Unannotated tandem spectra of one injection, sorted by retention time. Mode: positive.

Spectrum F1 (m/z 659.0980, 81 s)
447.0496:27 455.9507:7 467.0470:100 468.0745:6 469.0196:14 485.0079:6 576.9377:6 591.4714:6 642.2810:9 656.7092:10

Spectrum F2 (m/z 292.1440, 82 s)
91.0543:12 93.0756:6 100.1124:100 112.0899:8 140.0728:10 147.0370:6 147.0471:21 184.9925:9 193.0631:7 205.9780:7

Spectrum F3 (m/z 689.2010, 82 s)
215.0552:7 377.0578:6 423.9515:10 475.0494:14 496.9728:9 514.1387:6 525.9901:7 538.9435:8 643.9440:6 689.2076:100

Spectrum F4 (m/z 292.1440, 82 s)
83.0843:11 83.0919:27 100.1120:100 100.1190:37 113.0801:18 129.1151:9 141.0092:18 147.0413:16 230.0931:10 250.8566:8

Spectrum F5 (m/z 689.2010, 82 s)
237.0311:5 253.0174:4 418.1153:4 461.0099:3 461.9985:9 488.9861:8 497.0402:11 497.9785:7 498.9860:14 689.2077:100

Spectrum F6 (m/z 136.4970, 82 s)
77.0386:8 80.0529:11 81.0750:8 106.0661:6 108.9593:7 110.0344:6 120.0859:58 121.0859:71 121.0936:100 122.0957:6

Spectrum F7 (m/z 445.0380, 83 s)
150.9724:11 209.0009:7 230.9597:4 245.0898:7 252.9934:96 253.0064:100 254.0006:7 270.9723:4 274.9525:5 434.1161:4

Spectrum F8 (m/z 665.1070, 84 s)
126.0578:9 453.0606:5 467.0395:8 473.0310:12 473.0613:100 473.0908:5 473.9227:11 474.0635:24 475.0219:5 492.0164:8

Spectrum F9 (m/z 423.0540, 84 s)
110.9763:5 115.0086:3 133.0183:5 154.9674:20 187.0256:10 213.0091:29 231.0173:100 232.0208:5 329.0201:5 347.0385:3

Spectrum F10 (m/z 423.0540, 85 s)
110.9742:9 154.9662:14 187.0259:9 187.0401:2 213.0059:26 231.0183:100 232.0220:3 270.9633:3 329.0124:3 347.0403:3

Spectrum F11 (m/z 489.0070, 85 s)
100.1111:20 152.0458:21 196.1019:23 237.0339:29 374.9367:23 381.9426:23 412.9774:25 430.7554:19 471.0070:100 471.0306:52

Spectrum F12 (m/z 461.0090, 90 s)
180.9951:9 215.0510:33 215.0674:24 216.0510:12 216.0712:9 268.9666:42 268.9769:100 287.9911:10 364.9975:10 425.0116:9

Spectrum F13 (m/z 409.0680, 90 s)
105.0135:8 127.0323:15 159.0604:7 161.0069:11 167.9980:12 175.0204:9 199.0539:8 217.0319:100 275.0690:18 287.0233:11

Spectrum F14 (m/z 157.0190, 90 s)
56.9668:11 59.0534:3 79.0499:3 83.0150:8 93.0294:5 99.0131:5 111.0444:100 111.0511:26 112.0472:5 112.0537:3

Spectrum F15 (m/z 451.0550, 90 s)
154.9716:2 160.9824:2 200.9647:2 219.0231:2 237.0343:23 237.0439:8 238.0426:3 241.0057:6 259.0161:100 260.0163:4

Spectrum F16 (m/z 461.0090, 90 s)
180.9889:16 215.0493:40 215.0609:10 224.9872:15 268.9692:100 268.9843:50 307.0560:8 366.9703:10 384.9884:9 444.1950:13

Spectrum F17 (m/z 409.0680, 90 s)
130.9937:6 175.0230:22 177.9371:6 199.0537:9 199.9975:5 215.0447:8 217.0323:100 220.9758:17 275.0710:8 287.0366:9

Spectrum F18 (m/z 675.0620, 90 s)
367.0059:9 464.0169:4 465.0180:11 482.0092:9 483.0060:100 483.0229:57 484.0137:17 484.0409:11 484.9874:4 584.9357:5

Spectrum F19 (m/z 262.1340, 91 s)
83.0878:8 96.0414:5 97.0296:22 112.1112:9 115.0363:8 144.0643:24 162.0768:7 226.1448:12 244.1544:100 245.1571:13

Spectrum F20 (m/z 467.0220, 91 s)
216.9374:4 252.9930:4 253.0083:14 274.9869:100 275.0017:24 275.9895:6 293.0009:7 347.0010:16 449.0307:25 450.0450:8

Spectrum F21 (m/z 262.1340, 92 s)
96.0476:8 97.0279:13 112.1120:11 115.0386:10 144.0645:31 144.0708:15 162.0736:8 226.1439:9 244.1540:100 245.1595:8

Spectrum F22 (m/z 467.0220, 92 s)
237.0393:7 253.0027:6 253.0180:6 274.9832:100 347.0090:7 390.9828:11 390.9991:18 431.0352:11 449.0356:35 450.0489:5

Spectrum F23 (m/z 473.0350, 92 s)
219.0247:11 237.0356:100 259.0154:46 279.9802:5 280.9933:5 281.0040:12 378.9788:5 397.0211:5 455.0349:21 455.0573:16

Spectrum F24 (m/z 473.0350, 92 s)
219.0217:16 219.0323:10 237.0348:100 238.0325:7 259.0185:84 260.0280:8 281.0051:10 397.0132:13 455.0457:23 455.0603:19

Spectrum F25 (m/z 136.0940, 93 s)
77.0373:4 79.0480:5 93.0589:5 103.0555:8 106.0642:9 117.0582:5 120.0404:5 120.0856:13 121.0887:100 122.0877:12

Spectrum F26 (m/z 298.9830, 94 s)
127.0874:9 148.9488:13 150.9682:100 152.0150:10 152.9442:17 156.0501:16 176.0611:13 200.0324:10 209.0117:20 253.0030:30

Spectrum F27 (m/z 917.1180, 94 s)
703.0608:12 725.0555:100 725.9875:6 726.0647:18 727.0396:11 756.0115:6 762.9571:12 808.9836:9 819.9651:10 868.9126:6

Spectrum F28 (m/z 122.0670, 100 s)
77.0422:40 79.0543:100 80.0472:8 81.0692:9 82.0795:9 106.0648:73 106.0760:18 107.0736:69 120.0776:7 120.0869:23

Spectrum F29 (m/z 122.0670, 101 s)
77.0380:42 77.0430:16 79.0550:69 80.0509:9 80.0602:10 106.0654:78 107.0726:100 107.0805:42 120.0793:20 120.0852:19

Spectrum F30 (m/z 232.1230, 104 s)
55.0563:9 87.0441:13 114.0501:10 116.9863:8 132.0616:28 172.9362:9 196.1385:10 214.1334:25 214.1469:100 215.1498:28

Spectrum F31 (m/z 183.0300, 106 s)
56.9420:31 59.9946:9 94.0331:7 96.0449:21 97.9693:100 100.8998:6 100.9317:35 100.9375:21 110.0679:6 124.8982:35

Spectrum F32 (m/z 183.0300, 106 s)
56.9410:13 81.0740:4 97.9711:100 100.9311:17 105.0014:5 124.8951:11 124.9052:6 137.0214:7 166.0239:4 167.0674:5

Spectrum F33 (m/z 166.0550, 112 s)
77.0374:7 77.0428:10 79.0566:5 84.9604:60 91.0514:13 91.0583:4 93.0739:6 103.0545:100 120.0820:80 137.0449:4

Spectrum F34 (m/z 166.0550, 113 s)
77.0378:20 77.0444:11 84.9605:48 91.0545:8 93.0677:15 93.0758:8 103.0542:100 103.0621:23 120.0811:73 121.0842:8

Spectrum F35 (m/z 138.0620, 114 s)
55.9341:16 80.0503:12 80.0543:21 93.0638:8 94.0668:100 95.0738:34 108.0879:39 109.0916:9 110.0932:13 136.0819:13

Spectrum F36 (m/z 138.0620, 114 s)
55.9366:36 55.9428:43 77.0358:24 91.0539:45 94.0649:100 95.0712:22 108.0795:33 123.0617:18 123.0700:44 123.0805:19

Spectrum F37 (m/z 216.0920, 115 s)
69.0401:11 74.0240:100 83.0859:73 88.0379:59 88.0462:18 116.0333:15 128.9703:11 134.0434:11 134.0531:13 139.0782:13

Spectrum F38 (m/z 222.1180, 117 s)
93.0713:9 121.0887:15 135.0945:9 160.1125:33 162.1268:100 162.1350:43 164.1063:14 164.1156:22 165.1156:9 204.1334:21

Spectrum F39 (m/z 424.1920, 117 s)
164.0570:12 226.1532:15 244.1484:28 244.1578:100 262.1665:57 262.1785:12 353.1852:10 406.1931:11 406.2065:19 406.2216:12

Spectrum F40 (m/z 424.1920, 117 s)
127.0452:7 216.1652:14 226.1437:10 244.1551:100 262.1691:41 357.6812:11 388.2000:16 406.2025:22 406.2206:9 407.2249:7

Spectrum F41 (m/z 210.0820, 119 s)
77.0440:14 108.0848:10 121.0889:100 122.0994:12 131.0770:11 137.0885:13 146.0696:27 146.0943:14 147.0444:25 164.1074:43

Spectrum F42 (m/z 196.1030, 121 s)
120.0811:18 121.0898:100 122.0889:12 134.0962:9 144.0868:10 145.0936:42 147.0434:38 148.1136:14 160.1180:13 178.1224:15

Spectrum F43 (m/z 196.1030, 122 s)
91.0569:11 119.0560:10 120.0804:6 120.0861:8 121.0877:100 145.0880:35 147.0446:19 147.0530:11 160.1130:18 178.1216:15

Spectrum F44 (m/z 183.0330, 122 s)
55.9880:6 56.9435:8 94.9947:6 96.0428:9 97.9707:100 100.9293:18 100.9653:9 119.0550:11 124.8958:10 138.1122:8

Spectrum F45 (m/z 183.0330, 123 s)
92.0584:12 97.9698:100 97.9751:51 98.9753:8 100.9332:36 100.9392:12 110.0636:7 124.8971:30 155.0765:9 171.1054:14

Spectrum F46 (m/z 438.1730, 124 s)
85.0294:4 226.1498:25 244.1559:100 245.1577:12 245.1738:6 260.1551:7 262.1589:6 402.1877:7 420.1781:6 420.1942:21

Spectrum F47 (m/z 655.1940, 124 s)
112.0478:72 388.0461:46 449.1235:54 450.6580:100 473.0998:100 476.1670:48 495.9398:65 497.0578:57 501.9564:48 573.5182:72

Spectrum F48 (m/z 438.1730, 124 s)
158.1212:5 226.1456:16 226.1561:8 244.1577:100 245.1533:13 245.1627:9 262.1604:6 262.1698:19 276.1479:8 420.1835:20

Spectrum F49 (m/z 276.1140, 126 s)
96.0452:96 119.0482:14 147.0449:100 147.0518:29 158.0450:34 158.0524:14 176.0539:17 178.1254:16 240.1243:48 258.1317:29

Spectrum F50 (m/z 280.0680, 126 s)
124.0787:5 139.0753:5 154.9616:5 174.0527:5 176.9894:4 199.0443:5 201.0483:37 202.0506:100 203.0512:7 203.0617:7

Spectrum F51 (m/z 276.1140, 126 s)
69.0330:8 96.0443:66 114.1002:9 119.0479:12 147.0460:100 158.0457:38 176.0617:8 178.1277:10 240.1224:43 258.1377:31

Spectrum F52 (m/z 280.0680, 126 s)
129.1122:7 136.0629:6 146.0976:10 157.0720:11 166.0832:6 201.0489:73 202.0512:100 203.0642:12 206.1258:7 262.0969:7

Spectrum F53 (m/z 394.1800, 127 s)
132.0702:10 196.1328:31 196.1438:8 197.1430:3 214.1448:100 215.1426:3 232.1573:21 277.1622:3 315.1247:3 376.1959:18

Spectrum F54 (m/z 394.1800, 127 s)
132.0665:5 196.1359:28 214.1443:100 215.1497:6 232.1525:10 232.1616:5 244.1579:5 276.1028:3 376.1928:11 376.2094:5

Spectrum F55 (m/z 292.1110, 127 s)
70.0656:11 122.0655:13 129.0182:18 129.0301:13 147.0436:100 148.0526:11 163.0965:20 174.0527:10 192.0588:13 201.0436:11

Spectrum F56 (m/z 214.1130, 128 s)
55.0560:20 72.0459:60 72.0523:10 83.0848:19 83.0913:11 85.0284:49 96.0477:9 98.1034:9 114.0559:100 132.0666:65

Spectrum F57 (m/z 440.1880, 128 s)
112.1159:9 242.1367:54 242.1507:9 243.1471:5 260.1506:100 261.1584:8 404.1920:14 422.2023:41 422.2241:5 423.2135:5

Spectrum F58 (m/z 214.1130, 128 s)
72.0449:69 83.0845:26 83.0911:11 85.0258:35 85.0328:18 98.0957:7 114.0556:100 115.0410:8 132.0671:71 196.1346:8

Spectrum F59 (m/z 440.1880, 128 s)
112.1123:9 142.1229:6 242.1387:65 243.1388:6 260.1504:100 261.1529:13 404.1913:19 405.2002:6 422.2013:35 422.2173:14

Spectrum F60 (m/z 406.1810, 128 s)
84.0509:5 112.1130:4 127.0418:7 144.0651:7 190.1183:4 226.0886:4 226.1487:13 244.1559:100 245.1590:8 371.1406:3

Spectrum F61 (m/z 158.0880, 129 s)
55.0552:100 56.0625:8 72.9407:6 76.0325:5 76.0416:8 83.0178:8 83.0861:72 83.0908:27 84.0870:5 88.0761:6

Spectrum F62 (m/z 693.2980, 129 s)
115.0880:1 127.0564:2 216.1208:2 241.0752:1 287.1234:1 404.0443:1 448.1667:1 459.5618:2 650.0244:2 693.3080:100

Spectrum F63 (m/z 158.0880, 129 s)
55.0566:100 72.9816:5 76.0405:21 83.0813:20 83.0876:76 84.0881:21 116.0893:5 117.0583:7 121.0866:8 143.0852:8

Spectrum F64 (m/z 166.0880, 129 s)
77.0398:22 79.0529:10 84.9605:100 84.9671:41 119.0758:8 120.0798:22 120.0907:12 121.0675:21 133.0576:9 148.1143:19

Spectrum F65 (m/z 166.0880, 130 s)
84.9371:8 84.9609:100 91.0541:7 93.0685:15 120.0777:10 121.0485:10 121.0598:9 121.0649:22 128.0444:7 148.1150:21

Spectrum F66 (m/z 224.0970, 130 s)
96.9375:13 97.9720:37 124.9031:14 135.1077:16 142.9088:15 145.0893:46 160.1093:30 160.1181:100 161.1205:14 188.1073:42

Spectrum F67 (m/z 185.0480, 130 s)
84.9593:100 91.0560:45 98.9647:6 120.0573:53 124.8964:8 125.0191:10 126.0460:9 139.1291:8 145.0881:7 155.0269:17

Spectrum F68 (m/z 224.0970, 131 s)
72.0882:16 97.9697:58 121.0249:16 121.0922:16 144.0804:17 145.0920:100 160.1098:78 160.1170:74 161.1113:24 188.1105:39

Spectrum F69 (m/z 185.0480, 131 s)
82.0617:9 84.9613:100 91.0548:22 91.0619:12 95.0210:9 98.9659:14 102.0527:14 120.0551:29 125.1192:12 133.0974:7

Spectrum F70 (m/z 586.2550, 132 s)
85.0305:7 244.1574:18 311.0847:7 349.0927:11 370.1981:8 406.2118:12 532.2428:11 540.1247:12 568.2561:100 569.2686:13

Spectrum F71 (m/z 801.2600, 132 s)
265.0941:8 307.0902:6 375.1028:5 406.1944:7 411.0809:4 450.0769:6 586.1011:7 783.2513:9 792.2761:7 801.2592:100

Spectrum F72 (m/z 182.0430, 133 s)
56.9437:22 91.0616:10 96.9672:9 97.9693:100 97.9789:27 100.9368:11 108.0650:21 110.0922:16 164.1128:17 168.0786:11

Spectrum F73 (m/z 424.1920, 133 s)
112.1146:1 112.1227:1 226.1450:6 244.1545:100 245.1596:11 406.2076:49 407.2114:8

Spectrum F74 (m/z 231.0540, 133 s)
72.0443:15 85.0293:18 114.0563:14 119.0477:21 123.0870:17 132.0732:16 133.0773:21 213.1320:13 214.1449:100 214.1563:31

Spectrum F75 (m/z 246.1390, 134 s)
83.0872:36 83.0941:26 100.0775:28 101.0598:32 102.0587:18 112.1111:22 120.0532:21 120.0611:30 128.0706:40 228.1573:100

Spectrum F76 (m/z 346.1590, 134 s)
73.0288:5 81.0718:4 132.0673:19 166.0208:7 172.1226:4 193.0255:5 214.1447:100 215.1463:8 256.1708:4 276.1500:4

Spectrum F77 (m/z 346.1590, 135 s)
82.0669:5 114.0556:10 115.0653:7 196.1316:6 200.1400:5 206.9575:4 214.1038:6 214.1465:100 215.1480:14 265.9095:4

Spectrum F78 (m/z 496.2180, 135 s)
133.0486:28 214.1431:100 214.1545:37 232.1538:91 282.0650:15 283.0214:19 346.1845:39 346.1992:24 347.2007:23 478.2285:54

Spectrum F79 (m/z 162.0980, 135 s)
80.0545:12 90.0396:14 117.0549:17 117.0627:12 131.0730:11 134.0956:21 143.0784:14 146.0996:100 146.1095:25 147.1036:20

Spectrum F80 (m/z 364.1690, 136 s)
114.0559:2 115.0398:1 132.0656:8 196.1342:5 196.1464:2 214.1454:100 215.1478:6 232.1536:14 233.1646:2 346.1895:13

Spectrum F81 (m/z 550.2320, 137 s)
70.0684:92 226.1456:63 226.1565:59 244.1509:81 244.1650:54 279.0783:68 307.1357:49 406.2054:69 471.0090:59 550.2333:100

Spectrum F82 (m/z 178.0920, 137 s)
79.0968:22 91.0548:35 105.0441:21 106.0651:66 120.0799:27 121.0879:100 121.0957:84 134.0638:23 134.0978:54 160.0529:21

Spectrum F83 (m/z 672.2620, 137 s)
214.1436:19 214.1523:6 219.0544:5 232.1548:8 233.1625:7 510.5992:5 587.2906:12 654.2622:100 655.2679:27 672.2689:55

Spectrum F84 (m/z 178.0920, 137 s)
91.0533:14 93.9761:10 106.0609:10 106.0682:39 106.0731:11 121.0879:100 134.0623:25 134.0980:54 135.1044:11 145.0983:19

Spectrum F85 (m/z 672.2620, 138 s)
214.1482:8 214.1554:5 232.1593:14 415.0581:7 516.5026:5 573.9777:6 654.2529:100 654.2956:12 655.2510:20 655.2905:14

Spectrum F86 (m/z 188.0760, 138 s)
117.0599:8 130.0608:7 142.0661:5 144.0821:27 145.0884:100 145.0974:17 146.0973:8 158.0972:5 159.0998:6 160.1125:22

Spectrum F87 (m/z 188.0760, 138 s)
89.0405:11 115.0565:15 128.0538:15 130.0739:19 131.0756:13 134.1060:12 143.0764:15 144.0811:19 145.0914:100 160.1105:17

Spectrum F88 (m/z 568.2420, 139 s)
112.1127:5 178.1241:58 208.1379:8 226.1435:7 244.1568:24 262.1676:3 370.1882:4 388.1986:10 550.2523:100 551.2517:24

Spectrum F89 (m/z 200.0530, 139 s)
72.9417:21 91.0532:51 91.0599:25 96.9626:12 102.0436:8 119.0496:29 120.0582:100 127.0293:10 155.0225:62 155.0303:75

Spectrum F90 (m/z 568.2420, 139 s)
178.1238:54 208.1372:4 228.1610:5 244.1579:21 245.1570:5 388.2045:8 404.1952:3 550.2532:100 551.2436:9 551.2636:8

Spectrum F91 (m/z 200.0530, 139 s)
55.9373:7 71.9303:6 91.0530:48 96.9608:10 117.9389:6 119.0529:11 120.0567:44 127.0325:6 155.0270:100 156.0356:7

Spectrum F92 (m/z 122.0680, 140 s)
67.0625:8 77.0397:55 78.0357:14 79.0558:100 80.0491:7 93.0561:6 106.0667:84 107.0728:66 107.0832:13 120.0812:33

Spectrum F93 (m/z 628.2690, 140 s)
85.0312:8 187.1362:8 214.1457:43 214.1584:18 215.1359:9 232.1592:91 304.1902:9 610.2753:100 611.2781:41 628.2780:86

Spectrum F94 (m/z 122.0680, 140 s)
77.0398:42 77.0491:6 79.0536:39 80.0480:7 81.0747:15 93.0616:6 106.0670:100 107.0688:25 107.0776:38 120.0812:39

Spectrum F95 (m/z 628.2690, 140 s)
115.0419:11 214.1438:44 215.1387:29 232.1550:40 346.1877:15 496.2362:12 610.2490:18 610.2773:100 611.2719:31 628.2725:40

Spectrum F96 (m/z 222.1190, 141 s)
121.0898:24 124.1126:22 135.0874:24 160.1147:34 162.1254:56 162.1355:100 163.1252:22 163.1376:30 164.1148:28 204.1355:20

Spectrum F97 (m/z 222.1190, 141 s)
121.0904:52 122.0906:16 122.9516:27 132.0450:17 133.0304:16 141.0711:15 162.1275:100 162.1338:51 164.1034:30 204.1464:38

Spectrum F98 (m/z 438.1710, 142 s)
151.1176:9 158.0475:12 178.1318:8 216.1127:7 240.1311:10 253.9508:9 258.1357:100 276.1589:10 420.1776:19 420.1949:12

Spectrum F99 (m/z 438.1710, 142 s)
97.0308:11 139.0102:7 227.1121:14 237.1044:6 258.1365:100 275.0425:10 281.1294:6 367.1517:8 420.1920:29 420.2129:12

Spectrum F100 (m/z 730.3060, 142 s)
199.0618:7 241.0307:8 302.9318:7 404.1804:9 404.1954:13 502.5305:7 514.2274:11 712.3036:100 713.3229:14 730.2982:57

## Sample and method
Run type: blank
Dataset: CoverCrop RootExudates LCMS/MS DDA
Repository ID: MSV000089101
